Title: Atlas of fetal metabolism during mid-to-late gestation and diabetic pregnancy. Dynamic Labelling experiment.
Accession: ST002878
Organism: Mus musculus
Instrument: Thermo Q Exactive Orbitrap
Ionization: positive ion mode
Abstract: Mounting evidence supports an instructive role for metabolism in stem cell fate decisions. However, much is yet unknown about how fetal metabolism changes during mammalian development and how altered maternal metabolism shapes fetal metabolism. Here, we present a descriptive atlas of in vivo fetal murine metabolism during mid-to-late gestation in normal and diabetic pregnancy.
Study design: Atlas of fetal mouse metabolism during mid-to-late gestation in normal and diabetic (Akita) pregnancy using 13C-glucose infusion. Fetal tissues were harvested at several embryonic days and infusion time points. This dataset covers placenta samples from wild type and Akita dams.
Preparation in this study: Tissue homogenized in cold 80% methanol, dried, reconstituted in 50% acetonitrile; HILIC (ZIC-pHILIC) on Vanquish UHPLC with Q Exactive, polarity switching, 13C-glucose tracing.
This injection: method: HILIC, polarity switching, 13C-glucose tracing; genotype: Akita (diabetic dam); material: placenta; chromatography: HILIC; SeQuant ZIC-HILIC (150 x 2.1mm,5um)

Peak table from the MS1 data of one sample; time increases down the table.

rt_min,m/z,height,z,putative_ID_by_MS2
1.81,482.3223,3.6e5,-,
1.81,71.0852,3.3e5,-,
1.81,318.2395,3.2e5,-,
1.81,387.1917,3.1e5,-,
1.81,834.5973,2.9e5,1,
1.81,226.1793,2.8e5,-,
1.81,756.5499,2.7e5,1,
1.81,196.1689,2.4e5,-,
1.81,261.2205,2.4e5,-,
1.81,119.0490,2.4e5,-,
1.81,175.1477,2.2e5,-,
1.81,282.2434,2.1e5,-,
1.81,161.1319,2.1e5,-,
1.81,254.2471,2.1e5,-,
1.81,151.1477,2.0e5,-,
1.81,526.2907,1.9e5,-,
1.81,363.2150,1.8e5,-,
1.81,804.5485,1.7e5,1,
1.81,706.5342,1.7e5,-,
1.81,766.5709,1.4e5,-,
1.81,179.1424,1.3e5,-,
1.81,270.2786,1.2e5,-,
1.81,279.2308,1.1e5,-,
1.81,193.1581,1.0e5,-,
1.81,97.0990,9.4e4,-,
1.81,86.0595,8.6e4,-,
1.86,200.2003,2.1e6,-,
1.86,703.5720,1.6e6,1,
1.86,283.1166,7.2e5,-,
1.86,701.5561,5.5e5,1,
1.86,401.1580,4.0e5,-,
1.86,228.1952,2.9e5,-,
1.86,158.1535,2.0e5,-,
1.86,276.2313,1.5e5,-,
1.86,123.0802,1.4e5,-,
1.91,524.3693,1.2e7,1,LPC 18:0; C26H54NO7P [M+H]+
1.91,544.3377,2.6e6,1,
1.91,522.3542,2.0e6,1,
1.91,400.3408,1.5e6,1,
1.91,546.3514,1.4e6,1,
1.91,163.1324,1.3e6,-,
1.91,568.3376,7.6e5,-,
1.91,428.3722,7.2e5,-,
1.91,231.1697,4.9e5,-,
1.91,186.1483,2.8e5,-,
1.91,566.3194,2.5e5,-,
1.91,107.0703,2.5e5,-,
1.91,198.1482,2.3e5,-,
1.91,184.0729,1.9e5,-,
1.91,725.5543,1.8e5,1,
1.91,89.0599,1.3e5,-,
1.91,181.1218,1.3e5,-,
1.91,315.1329,8.9e4,-,
1.96,496.3380,2.0e7,1,LPC 16:0; C24H50NO7P [M+H]+
1.96,520.3383,2.4e6,1,LPC 18:2; C26H50NO7P [M+H]+
1.96,518.3200,2.3e6,-,
1.96,372.3095,1.3e6,-,
1.96,249.1259,5.6e5,-,
1.96,104.1071,5.4e5,1,C5H14NO+
1.96,480.3433,3.8e5,-,
1.96,542.3205,3.0e5,-,
1.96,398.3252,2.9e5,-,
1.96,510.3537,2.7e5,-,
1.96,79.0216,1.5e5,-,
1.96,180.1006,1.5e5,-,C10H14NO2+
1.96,345.2046,1.3e5,-,
2.01,370.2939,7.0e5,-,
2.01,347.2203,4.5e5,1,
2.01,217.1540,3.5e5,-,
2.01,120.0806,1.9e5,-,
2.01,158.1171,1.9e5,-,
2.01,234.1328,1.4e5,-,
2.01,237.1225,1.4e5,-,
2.01,166.0858,1.2e5,-,
2.07,203.1385,2.0e6,-,
2.07,184.1328,9.1e5,-,
2.07,328.2469,3.0e5,-,
2.07,86.0967,2.1e5,-,
2.07,190.0492,1.3e5,-,
2.07,239.1479,1.3e5,-,
2.07,152.0701,1.0e5,-,
2.07,167.1062,9.7e4,-,
2.07,104.0530,9.2e4,-,
2.12,212.0944,5.3e6,1,C7H18NO4S+
2.12,234.0762,8.2e5,1,
2.12,171.1123,6.5e5,1,C8H15N2O2+
2.12,260.1847,5.7e5,-,
2.12,300.2885,1.4e5,1,
2.12,194.0840,1.3e5,-,
2.12,250.0501,9.9e4,-,
2.17,128.9532,6.1e5,-,
2.17,234.9169,1.1e5,-,
2.17,274.9092,9.2e4,-,
2.23,258.1689,1.3e5,1,
2.28,181.0255,2.3e5,-,C5H10O5P+
2.34,88.0760,8.5e4,-,
2.45,144.9817,2.6e5,1,
2.45,298.0956,2.6e5,1,5'-methylthioadenosine; C11H15N5O3S [M+H]+
2.67,123.0550,3.7e7,1,
2.67,124.0521,2.8e5,1,
